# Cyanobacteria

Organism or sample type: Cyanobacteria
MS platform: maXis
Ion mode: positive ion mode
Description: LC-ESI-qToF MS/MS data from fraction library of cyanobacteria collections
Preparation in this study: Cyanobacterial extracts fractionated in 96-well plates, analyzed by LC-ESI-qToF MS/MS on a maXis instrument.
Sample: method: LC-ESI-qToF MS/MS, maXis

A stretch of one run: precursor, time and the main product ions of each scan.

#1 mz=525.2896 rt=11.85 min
525.286|100 / 522.591|32 / 523.598|20 / 320.867|13 / 184.887|9 / 242.281|9 / 523.239|8 / 455.306|7 / 522.512|7 / 305.167|7 / 455.277|6 / 173.080|6 / 299.090|6 / 311.216|6 / 402.970|6 / 282.335|5 / 90.983|5 / 455.354|5 / 522.684|5 / 158.959|5 / 329.124|5 / 270.274|4 / 276.156|4 / 340.357|4 / 456.311|4 / 485.888|4 / 322.231|4 / 331.178|4.

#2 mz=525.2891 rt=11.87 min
525.288|100 / 522.596|46 / 523.597|21 / 522.411|8 / 522.316|6 / 270.314|6 / 252.882|6 / 478.525|6 / 226.252|5 / 455.319|5 / 522.225|5 / 178.165|5 / 283.310|5 / 214.130|5 / 184.886|5 / 256.945|5 / 430.919|5 / 254.279|5 / 261.129|5 / 282.316|5 / 361.109|5 / 394.439|5 / 456.294|5 / 494.057|5 / 521.952|4 / 522.798|4 / 523.419|4 / 347.073|4.

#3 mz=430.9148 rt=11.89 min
226.954|100 / 158.963|29 / 429.320|18 / 227.951|10 / 429.248|9 / 429.171|7 / 156.998|6 / 203.109|5 / 397.719|5 / 397.223|5 / 228.958|5 / 297.332|5 / 357.210|5 / 177.112|5 / 345.152|5 / 428.733|5 / 294.934|5 / 158.833|4 / 261.137|4 / 364.070|4 / 375.332|4 / 313.783|4 / 362.922|4 / 311.297|4 / 428.370|3.

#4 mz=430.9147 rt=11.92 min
226.950|100 / 227.953|18 / 158.966|15 / 429.322|15 / 428.277|9 / 363.929|7 / 169.014|7 / 127.161|6 / 429.260|6 / 145.104|6 / 177.107|6 / 343.191|6 / 149.024|5 / 301.111|5 / 311.294|5 / 416.268|5 / 294.213|5 / 371.220|5 / 372.249|5 / 139.111|4 / 293.101|4 / 375.204|4 / 197.971|4 / 400.199|4 / 295.101|4 / 156.131|4 / 229.011|4 / 429.371|4.

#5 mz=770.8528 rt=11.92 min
226.951|100 / 362.923|48 / 498.900|46 / 634.872|38 / 566.888|35 / 158.965|26 / 430.914|22 / 294.935|14 / 701.374|12 / 364.932|12 / 469.912|11 / 412.321|11 / 770.857|11 / 362.961|10 / 373.909|10 / 512.379|9 / 767.594|9 / 159.966|9 / 681.181|8 / 623.271|8 / 320.865|8 / 460.201|8 / 767.660|8 / 265.961|8 / 335.120|8 / 496.892|8 / 719.666|8 / 131.991|7.

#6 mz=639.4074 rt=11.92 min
639.403|100 / 226.949|12 / 637.427|12 / 570.321|11 / 227.955|8 / 637.384|8 / 430.910|7 / 469.241|6 / 162.905|6 / 432.908|6 / 606.383|6 / 414.332|6 / 637.608|6 / 302.179|6 / 439.209|6 / 370.987|6 / 197.975|6 / 218.929|6 / 363.918|6 / 193.117|5 / 283.263|5 / 420.893|5 / 282.312|5 / 287.141|5 / 431.922|5 / 473.397|5 / 338.352|5 / 434.969|5.

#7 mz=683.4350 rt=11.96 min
683.434|100 / 613.344|13 / 226.950|10 / 379.914|8 / 430.914|6 / 388.125|5 / 257.002|5 / 669.360|5 / 680.727|5 / 536.886|4 / 226.983|4 / 477.038|4 / 639.480|4 / 145.107|4 / 411.409|4 / 175.962|4 / 261.097|4 / 331.165|4 / 225.122|4 / 375.193|4 / 263.127|4 / 300.980|4 / 411.260|4 / 447.907|4 / 546.223|4 / 615.343|4 / 120.984|3 / 158.967|3.

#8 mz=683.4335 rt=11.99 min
683.434|100 / 681.414|10 / 613.333|7 / 681.350|6 / 466.547|6 / 257.141|6 / 447.941|6 / 226.953|5 / 547.247|5 / 147.079|5 / 271.283|5 / 573.435|5 / 361.208|5 / 442.884|5 / 340.950|5 / 269.069|5 / 348.180|5 / 197.977|4 / 232.974|4 / 253.088|4 / 303.146|4 / 363.159|4 / 636.052|4 / 158.967|4 / 616.419|4 / 679.404|4 / 680.918|4 / 173.054|4.

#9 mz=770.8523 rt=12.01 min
158.964|100 / 226.952|88 / 498.905|85 / 430.911|82 / 362.930|69 / 566.889|48 / 768.525|19 / 562.858|18 / 770.864|17 / 364.932|14 / 767.444|14 / 108.085|14 / 766.473|14 / 766.556|14 / 498.960|13 / 634.888|12 / 437.165|12 / 146.993|12 / 228.957|12 / 300.967|12 / 90.977|11 / 157.125|11 / 265.969|11 / 353.197|11 / 547.346|11 / 335.289|11 / 499.916|11 / 170.091|11.

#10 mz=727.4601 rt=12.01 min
727.460|100 / 685.435|45 / 226.955|26 / 158.964|14 / 657.408|13 / 686.441|13 / 518.346|11 / 430.925|10 / 362.923|10 / 687.432|10 / 724.549|9 / 271.002|9 / 392.197|8 / 187.002|8 / 287.146|8 / 438.440|8 / 658.383|8 / 702.867|8 / 724.510|8 / 725.042|8 / 179.116|7 / 320.860|7 / 265.969|7 / 287.949|7 / 693.577|7 / 255.879|7 / 298.972|7 / 386.974|7.

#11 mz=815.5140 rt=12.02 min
815.515|100 / 566.880|24 / 158.965|17 / 751.526|16 / 265.961|15 / 467.537|15 / 362.926|13 / 611.234|13 / 336.077|12 / 610.907|12 / 279.951|11 / 277.184|11 / 150.132|10 / 590.379|10 / 129.987|10 / 307.232|10 / 811.857|10 / 165.010|10 / 385.245|10 / 216.927|9 / 301.030|9 / 474.934|9 / 647.535|9 / 660.811|9 / 557.436|9 / 561.305|9 / 217.123|9 / 212.201|9.

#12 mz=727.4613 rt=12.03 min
727.464|100 / 685.435|38 / 686.439|35 / 226.951|19 / 725.441|12 / 657.357|10 / 265.966|10 / 687.445|9 / 378.897|9 / 253.875|8 / 284.968|8 / 659.478|8 / 524.837|8 / 232.908|7 / 321.131|7 / 490.862|7 / 553.023|7 / 363.927|7 / 521.896|7 / 296.153|7 / 343.134|7 / 376.217|7 / 389.040|7 / 311.215|7 / 646.938|6 / 256.963|6 / 349.188|6 / 362.921|6.

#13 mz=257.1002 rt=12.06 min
257.099|100 / 187.053|12 / 201.171|8 / 190.971|5 / 133.089|5 / 63.096|4 / 239.147|4 / 255.196|4.

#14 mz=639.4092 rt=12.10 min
639.407|100 / 569.314|17 / 364.931|13 / 226.950|11 / 430.910|11 / 498.904|10 / 504.963|8 / 333.941|8 / 637.396|8 / 570.316|7 / 246.838|7 / 637.653|7 / 213.899|6 / 265.957|6 / 601.453|6 / 591.295|6 / 636.517|6 / 363.926|6 / 315.183|5 / 341.118|5 / 593.082|5 / 393.198|5 / 310.350|5 / 403.190|5 / 432.916|5 / 520.765|5 / 343.242|5 / 379.162|5.

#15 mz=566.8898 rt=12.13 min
226.953|100 / 362.925|70 / 158.964|44 / 430.914|44 / 265.962|14 / 363.932|13 / 564.629|13 / 498.896|13 / 530.518|12 / 294.937|11 / 282.326|9 / 563.436|9 / 282.296|9 / 356.431|8 / 254.283|8 / 184.880|8 / 458.947|8 / 192.148|7 / 241.267|7 / 563.335|7 / 311.318|7 / 482.256|7 / 90.973|6 / 355.230|6 / 388.933|6 / 511.578|6 / 530.820|6 / 105.069|6.

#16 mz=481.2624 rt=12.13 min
481.262|100 / 441.300|14 / 442.303|14 / 129.992|8 / 477.808|8 / 137.135|8 / 370.319|8 / 413.252|8 / 315.144|7 / 158.967|7 / 398.187|7 / 414.268|7 / 458.870|7 / 416.215|7 / 131.081|7 / 276.948|7 / 479.248|7 / 417.259|7 / 478.794|7 / 315.169|6 / 479.257|6 / 445.299|6 / 242.009|6 / 328.360|6 / 210.046|6 / 370.332|6 / 447.890|6 / 345.078|5.

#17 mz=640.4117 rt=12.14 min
640.416|100 / 226.954|88 / 569.300|66 / 437.185|49 / 638.378|41 / 434.965|38 / 227.100|38 / 432.917|38 / 556.828|35 / 608.361|35 / 158.964|33 / 215.089|33 / 362.950|33 / 623.599|33 / 236.986|31 / 364.935|31 / 418.382|31 / 210.124|31 / 430.925|30 / 542.411|30 / 567.308|30 / 460.338|29 / 59.991|29 / 414.414|29 / 515.900|28 / 155.066|28 / 302.976|28 / 303.149|28.

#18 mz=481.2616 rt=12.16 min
481.265|100 / 441.293|26 / 421.347|8 / 370.336|7 / 122.100|7 / 197.980|7 / 158.969|7 / 209.055|6 / 289.108|6 / 339.254|6 / 227.088|6 / 146.080|6 / 446.266|6 / 414.265|6 / 265.263|6 / 214.803|5 / 324.316|5 / 424.212|5 / 251.091|5 / 253.066|5 / 313.095|5 / 397.434|5 / 451.250|5 / 231.194|5 / 449.316|5 / 175.962|5 / 333.174|5 / 410.829|5.

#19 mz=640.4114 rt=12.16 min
640.403|100 / 569.312|30 / 226.954|26 / 300.989|24 / 266.967|24 / 570.318|23 / 362.924|22 / 273.140|20 / 127.041|19 / 311.302|18 / 544.903|18 / 435.954|17 / 355.940|16 / 437.206|15 / 572.542|15 / 595.593|15 / 463.821|14 / 506.585|14 / 548.556|14 / 637.388|14 / 469.921|14 / 352.389|14 / 571.298|14 / 191.184|13 / 228.954|13 / 283.255|13 / 583.877|13 / 439.139|13.

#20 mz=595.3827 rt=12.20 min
595.380|100 / 226.954|41 / 525.292|16 / 362.926|10 / 494.566|9 / 593.368|9 / 592.638|9 / 538.601|8 / 282.314|8 / 526.292|7 / 129.987|7 / 301.167|7 / 242.282|7 / 257.064|7 / 268.298|6 / 559.560|6 / 153.094|6 / 186.086|6 / 371.167|6 / 593.438|6 / 121.102|6 / 271.142|6 / 281.293|6 / 552.796|6 / 265.960|6 / 269.319|6 / 539.610|6 / 207.108|6.

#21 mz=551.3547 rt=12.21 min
551.354|100 / 254.285|29 / 481.261|28 / 464.512|17 / 508.552|15 / 314.244|15 / 321.215|12 / 215.086|12 / 298.341|12 / 387.246|11 / 515.299|11 / 549.316|11 / 284.299|11 / 255.287|11 / 548.366|11 / 131.083|11 / 158.969|11 / 282.311|11 / 226.950|10 / 519.332|10 / 548.572|10 / 195.111|10 / 299.363|10 / 320.178|9 / 492.179|9 / 508.374|9 / 447.911|9 / 490.362|9.

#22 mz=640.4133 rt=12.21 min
640.410|100 / 569.324|27 / 591.282|13 / 228.954|11 / 158.999|11 / 573.864|10 / 301.177|10 / 108.077|10 / 637.619|10 / 160.970|10 / 625.415|10 / 261.168|9 / 598.008|9 / 257.265|9 / 158.965|9 / 504.946|9 / 265.100|9 / 378.368|9 / 419.221|9 / 566.898|9 / 245.059|8 / 522.589|8 / 461.273|8 / 632.968|8 / 637.443|8 / 252.246|8 / 265.963|8 / 570.320|8.

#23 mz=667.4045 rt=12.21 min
226.951|100 / 158.962|34 / 667.404|32 / 362.927|24 / 311.291|23 / 430.910|18 / 294.943|18 / 601.430|14 / 664.481|13 / 245.106|12 / 510.561|12 / 665.440|12 / 498.933|10 / 260.169|10 / 152.037|10 / 257.035|10 / 539.208|10 / 503.726|9 / 312.299|9 / 487.317|9 / 209.040|9 / 567.877|9 / 498.888|9 / 227.961|9 / 265.963|9 / 634.391|9 / 316.177|8 / 396.882|8.

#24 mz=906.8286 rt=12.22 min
226.952|100 / 770.850|28 / 904.569|20 / 498.904|19 / 158.966|18 / 903.569|18 / 634.883|18 / 566.887|16 / 362.922|14 / 227.957|12 / 702.861|12 / 455.267|12 / 771.848|11 / 838.832|9 / 741.373|9 / 567.892|8 / 530.317|8 / 469.928|7 / 533.930|7 / 840.645|7 / 475.224|7 / 792.863|7 / 268.958|7 / 356.079|7 / 628.027|7 / 265.971|7 / 809.872|7 / 256.988|7.

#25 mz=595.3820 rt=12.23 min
595.382|100 / 226.951|16 / 525.292|14 / 254.284|12 / 243.120|10 / 593.655|9 / 465.516|8 / 515.241|8 / 592.358|7 / 282.319|7 / 271.094|7 / 557.055|7 / 296.218|7 / 184.893|6 / 156.081|6 / 507.565|6 / 592.414|6 / 514.257|6 / 252.886|6 / 287.125|6 / 392.908|6 / 312.202|6 / 592.626|6 / 592.876|6 / 309.990|6 / 343.126|6 / 231.080|6 / 274.166|6.

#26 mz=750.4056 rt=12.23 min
709.379|100 / 711.376|88 / 747.852|30 / 226.951|29 / 712.387|29 / 710.386|27 / 746.843|17 / 362.927|14 / 695.359|11 / 684.427|10 / 243.949|9 / 498.907|9 / 709.469|9 / 583.902|9 / 683.425|8 / 379.911|8 / 419.226|8 / 748.860|8 / 242.940|8 / 747.595|8 / 134.999|7 / 488.197|7 / 710.281|7 / 494.553|7 / 336.931|7 / 467.534|7 / 734.523|7 / 447.903|7.

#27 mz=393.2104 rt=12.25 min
393.211|100 / 378.276|8 / 379.287|6 / 158.966|6 / 391.283|5 / 377.893|4 / 193.085|4 / 349.317|4 / 265.133|4 / 264.961|4 / 347.241|3 / 379.329|3 / 271.110|3 / 388.811|3 / 390.092|3 / 345.174|3 / 370.987|3 / 151.150|3 / 226.950|3 / 111.043|3 / 227.971|3 / 254.874|3.

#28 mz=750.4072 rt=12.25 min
709.382|100 / 711.382|48 / 710.387|33 / 712.389|20 / 746.853|11 / 747.847|11 / 226.950|9 / 713.392|6 / 693.345|6 / 694.346|5 / 695.346|5 / 430.919|4 / 683.428|4 / 158.971|3 / 653.327|3 / 711.149|3 / 696.354|3 / 709.518|3 / 498.907|3 / 711.480|3 / 107.966|3 / 275.136|3 / 300.287|3 / 300.981|3 / 654.321|3 / 190.054|3 / 265.964|3 / 511.910|3.

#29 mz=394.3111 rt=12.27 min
394.311|100 / 378.285|5 / 379.291|5 / 226.951|4 / 362.704|4 / 159.975|3 / 252.955|3 / 291.074|3 / 391.207|3 / 158.964|3 / 252.863|3 / 376.694|3 / 141.126|3 / 189.084|2 / 271.280|2 / 362.193|2 / 391.327|2 / 168.090|2 / 372.169|2 / 380.294|2.

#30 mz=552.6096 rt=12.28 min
550.627|100 / 254.279|42 / 552.611|41 / 481.265|37 / 123.114|28 / 121.104|26 / 482.273|26 / 184.125|20 / 493.037|20 / 550.491|20 / 119.089|20 / 177.166|20 / 186.075|19 / 166.088|19 / 175.147|19 / 505.385|19 / 255.223|18 / 161.106|17 / 163.113|17 / 232.200|17 / 375.255|17 / 159.114|17 / 226.138|17 / 424.298|17 / 543.376|17 / 212.238|16 / 241.196|16 / 270.321|16.

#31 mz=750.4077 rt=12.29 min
709.380|100 / 710.384|60 / 711.380|59 / 712.382|21 / 226.950|6 / 713.384|5 / 750.408|4 / 746.846|4 / 693.350|4 / 747.853|2 / 694.352|2 / 158.965|2 / 654.333|2 / 709.490|2 / 695.342|2 / 695.357|1 / 710.514|1 / 684.430|1 / 474.940|1 / 714.389|1 / 748.849|1 / 653.317|1 / 709.289|1 / 430.918|1 / 656.326|1 / 747.410|1 / 214.159|1 / 698.516|1.

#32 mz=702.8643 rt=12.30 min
430.913|100 / 226.951|95 / 158.964|49 / 345.163|42 / 362.926|41 / 498.896|28 / 566.885|26 / 227.952|19 / 567.884|17 / 147.118|15 / 431.919|14 / 699.395|14 / 396.854|13 / 404.135|13 / 207.171|12 / 294.932|12 / 634.864|12 / 213.068|11 / 401.226|11 / 467.540|11 / 364.100|10 / 702.867|10 / 289.109|10 / 407.917|10 / 233.108|10 / 469.940|9 / 646.864|9 / 676.551|9.

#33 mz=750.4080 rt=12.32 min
709.381|100 / 711.381|56 / 710.385|48 / 712.383|19 / 693.350|5 / 713.386|4 / 747.845|2 / 694.351|2 / 750.404|2 / 695.350|2 / 226.950|2 / 494.563|1 / 746.846|1 / 653.318|1 / 631.422|1.

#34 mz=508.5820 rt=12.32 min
508.581|100 / 438.238|4 / 256.298|3 / 437.240|2 / 441.297|2 / 464.518|2 / 216.926|2 / 361.197|2 / 352.897|2 / 195.120|2 / 258.144|2 / 197.980|2 / 304.978|2 / 439.251|2 / 450.810|2 / 226.950|2 / 227.953|2 / 282.319|2 / 270.321|2 / 337.903|2 / 505.815|2 / 122.096|2 / 181.164|2 / 382.211|2 / 506.303|2 / 256.261|2 / 318.801|2 / 272.330|1.

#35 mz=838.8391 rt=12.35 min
226.952|100 / 702.863|61 / 430.917|37 / 771.483|29 / 566.888|24 / 498.896|23 / 362.928|20 / 265.965|20 / 634.875|16 / 431.918|15 / 703.862|15 / 770.845|14 / 158.965|13 / 707.641|13 / 704.853|12 / 772.483|12 / 173.087|11 / 499.888|11 / 245.955|10 / 212.897|10 / 514.893|10 / 385.287|10 / 336.218|9 / 276.944|9 / 500.921|9 / 571.892|9 / 652.312|9 / 835.476|9.

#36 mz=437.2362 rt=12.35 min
437.234|100 / 129.994|7 / 406.712|7 / 173.080|7 / 270.972|6 / 226.953|6 / 232.980|6 / 230.989|6 / 434.216|6 / 434.284|6 / 374.263|6 / 377.262|5 / 124.936|5 / 184.891|5 / 322.926|5 / 418.211|5 / 435.206|5 / 185.893|5 / 331.172|5 / 149.029|5 / 162.055|5 / 265.869|5 / 300.967|5 / 398.247|5 / 304.975|5 / 371.167|5 / 217.102|5 / 352.396|5.

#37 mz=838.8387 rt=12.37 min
226.952|100 / 362.933|28 / 566.884|26 / 430.910|23 / 265.968|12 / 634.876|12 / 702.864|11 / 158.961|9 / 498.909|9 / 266.967|8 / 703.869|8 / 227.952|8 / 837.189|8 / 271.906|8 / 605.891|7 / 770.854|6 / 247.211|6 / 159.124|6 / 629.413|6 / 192.954|6 / 463.259|6 / 712.374|6 / 834.489|6 / 834.644|6 / 771.488|6 / 294.929|5 / 810.488|5 / 147.111|5.

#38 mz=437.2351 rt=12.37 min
437.236|100 / 435.228|8 / 232.980|6 / 435.291|6 / 258.931|4 / 419.282|4 / 165.010|4 / 434.247|4 / 171.065|4 / 369.233|4 / 253.103|4 / 329.006|4 / 388.834|4 / 434.287|4 / 237.188|4.

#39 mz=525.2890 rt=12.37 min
525.287|100 / 523.555|34 / 522.589|31 / 523.600|19 / 458.942|12 / 523.316|11 / 523.407|10 / 522.291|9 / 522.335|9 / 436.490|8 / 265.963|8 / 184.889|8 / 252.876|7 / 345.137|7 / 283.320|7 / 270.309|7 / 330.842|7 / 455.759|7 / 181.121|7 / 226.946|6 / 270.275|6 / 284.296|6 / 232.974|6 / 490.322|6 / 492.553|6 / 508.490|6 / 320.944|6 / 215.209|6.

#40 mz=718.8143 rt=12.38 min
718.810|100 / 226.948|51 / 716.791|23 / 447.906|17 / 265.967|16 / 716.414|15 / 294.948|12 / 504.576|12 / 715.407|11 / 715.503|11 / 336.930|11 / 301.129|11 / 303.191|11 / 650.950|11 / 326.894|10 / 579.907|10 / 200.951|10 / 133.094|10 / 247.198|10 / 583.880|10 / 257.064|9 / 441.293|9 / 450.303|9 / 702.818|9 / 158.964|9 / 379.904|9 / 615.309|9 / 227.949|9.

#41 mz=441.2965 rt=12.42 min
441.301|100 / 438.242|19 / 371.161|14 / 439.344|11 / 439.244|8 / 373.272|8 / 381.360|8 / 158.967|8 / 132.988|7 / 301.179|7 / 275.110|7 / 236.904|7 / 315.181|7 / 165.018|7 / 288.916|7 / 156.067|7 / 265.957|6 / 270.976|6 / 98.030|6 / 187.059|6 / 315.156|6 / 363.288|6 / 438.500|5 / 226.955|5.

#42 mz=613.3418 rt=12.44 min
613.341|100 / 610.359|22 / 611.348|20 / 158.965|17 / 611.415|13 / 416.366|11 / 122.097|11 / 527.227|11 / 609.688|11 / 281.050|10 / 611.312|10 / 282.325|10 / 277.130|9 / 313.099|9 / 270.985|9 / 563.272|9 / 231.089|9 / 464.902|9 / 610.440|9 / 181.030|8 / 265.963|8 / 379.927|8 / 537.366|8 / 268.292|8 / 393.211|8 / 588.300|8 / 226.952|8 / 269.301|8.

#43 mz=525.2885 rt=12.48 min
525.286|100 / 522.598|39 / 523.560|16 / 523.597|11 / 254.285|10 / 226.950|10 / 523.394|9 / 523.284|9 / 464.519|8 / 184.893|7 / 226.257|7 / 169.053|7 / 321.860|7 / 247.132|6 / 265.979|6 / 389.870|6 / 493.566|6 / 184.979|6 / 456.827|6 / 461.007|6 / 304.967|6 / 255.929|5 / 393.202|5 / 492.545|5 / 253.965|5 / 393.289|5 / 523.245|5 / 121.099|5.

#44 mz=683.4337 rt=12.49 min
683.431|100 / 242.935|7 / 381.144|7 / 262.137|7 / 120.988|6 / 158.963|6 / 489.176|6 / 135.108|6 / 430.933|6 / 297.290|6 / 305.134|6 / 320.863|6 / 417.169|6 / 273.172|6 / 680.921|6 / 232.986|6 / 256.952|6 / 311.299|6 / 364.977|6 / 391.838|6 / 548.830|6 / 226.954|5 / 345.155|5 / 629.351|5 / 227.961|5 / 312.301|5 / 483.120|5 / 383.120|5.

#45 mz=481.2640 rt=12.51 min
481.261|100 / 441.296|22 / 325.068|9 / 478.782|9 / 479.230|8 / 459.317|7 / 478.539|7 / 479.004|7 / 419.224|7 / 257.987|6 / 364.886|6 / 478.277|6 / 478.325|6 / 479.272|6 / 120.988|6 / 278.144|6 / 478.503|6 / 245.115|6 / 280.036|6 / 209.040|6 / 257.095|6 / 442.298|5.

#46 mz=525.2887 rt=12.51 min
525.287|100 / 522.592|29 / 523.598|15 / 184.892|12 / 452.784|7 / 252.904|7 / 162.940|7 / 226.246|7 / 456.298|7 / 187.056|6 / 463.271|6 / 522.497|6 / 454.501|6 / 226.963|6 / 284.298|6 / 317.186|6 / 455.302|6 / 490.308|6 / 352.896|6 / 478.512|6 / 439.826|6 / 240.281|5 / 270.271|5 / 420.892|5 / 454.166|5 / 455.223|5 / 522.688|5 / 254.286|5.

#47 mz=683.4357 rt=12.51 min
683.430|100 / 226.950|14 / 158.961|12 / 613.333|10 / 681.421|9 / 637.065|8 / 614.339|8 / 298.275|7 / 681.757|7 / 91.053|7 / 327.999|7 / 265.969|7 / 221.090|7 / 271.021|7 / 329.200|7 / 679.416|7 / 367.339|6 / 362.928|6 / 430.918|6 / 297.272|6 / 681.370|6 / 476.007|6 / 680.396|6 / 301.909|6 / 401.934|6 / 520.584|6 / 598.324|6 / 660.805|6.

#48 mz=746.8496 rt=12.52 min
709.379|100 / 710.381|36 / 711.378|12 / 693.345|11 / 746.845|8 / 226.952|4 / 744.825|3 / 694.361|3 / 743.480|2 / 107.973|2 / 158.966|2 / 129.991|2 / 466.531|2 / 150.102|2 / 362.935|2 / 336.225|2 / 712.422|2 / 194.999|2 / 257.923|2 / 611.019|2 / 515.885|2 / 120.990|2 / 514.900|2 / 524.469|2 / 223.101|2 / 364.806|2 / 443.872|2 / 652.880|2.
